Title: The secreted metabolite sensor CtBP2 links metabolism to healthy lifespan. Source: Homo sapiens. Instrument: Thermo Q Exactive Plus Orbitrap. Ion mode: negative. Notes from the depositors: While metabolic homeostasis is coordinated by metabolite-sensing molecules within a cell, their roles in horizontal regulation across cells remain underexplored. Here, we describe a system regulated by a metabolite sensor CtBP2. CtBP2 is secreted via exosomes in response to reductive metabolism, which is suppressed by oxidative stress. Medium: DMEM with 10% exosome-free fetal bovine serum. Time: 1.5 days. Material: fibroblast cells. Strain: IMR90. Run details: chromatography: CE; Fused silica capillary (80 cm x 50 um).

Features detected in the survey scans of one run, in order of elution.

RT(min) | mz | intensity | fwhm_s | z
10.99 | 801.980 | 6.4e3 | 3 | -
10.99 | 406.985 | 6.2e3 | 7 | -
10.99 | 696.462 | 6.2e3 | 3 | -
10.99 | 303.458 | 6.0e3 | 6 | -
11.00 | 88.040 | 1.7e5 | 2 | -
11.00 | 790.989 | 3.3e4 | 6 | 1
11.00 | 80.963 | 1.0e4 | 3 | -
11.01 | 210.023 | 1.6e4 | 3 | -
11.01 | 636.483 | 1.4e4 | 5 | -
11.01 | 685.471 | 1.2e4 | 5 | -
11.01 | 1002.026 | 1.0e4 | 5 | -
11.01 | 292.975 | 5.0e3 | 3 | -
11.02 | 240.485 | 2.6e5 | 6 | 1
11.02 | 211.032 | 9.2e4 | 6 | -
11.02 | 309.008 | 1.5e4 | 7 | -
11.02 | 798.530 | 1.1e4 | 4 | -
11.02 | 964.029 | 8.0e3 | 4 | -
11.02 | 232.010 | 7.6e3 | 7 | -
11.02 | 310.009 | 7.6e3 | 6 | -
11.02 | 443.046 | 7.5e3 | 5 | -
11.02 | 674.049 | 7.4e3 | 3 | -
11.02 | 810.023 | 6.9e3 | 5 | -
11.02 | 102.970 | 6.9e3 | 5 | -
11.02 | 598.485 | 5.3e3 | 5 | -
11.02 | 839.979 | 5.0e3 | 5 | -
11.02 | 240.983 | 4.8e3 | 4 | -
11.02 | 210.058 | 4.8e3 | 5 | -
11.03 | 130.062 | 8.1e4 | 4 | 1
11.03 | 192.018 | 5.4e4 | 5 | -
11.03 | 711.544 | 4.8e4 | 4 | 1
11.03 | 655.015 | 3.9e4 | 4 | 1
11.03 | 760.533 | 3.2e4 | 4 | 1
11.03 | 240.986 | 3.0e4 | 5 | 2
11.03 | 904.049 | 2.9e4 | 4 | 1
11.03 | 866.051 | 2.4e4 | 4 | 1
11.03 | 110.985 | 2.3e4 | 5 | -
11.03 | 722.535 | 1.8e4 | 5 | -
11.03 | 761.034 | 1.4e4 | 4 | 2
11.03 | 847.520 | 1.3e4 | 3 | -
11.03 | 606.528 | 1.3e4 | 3 | 2
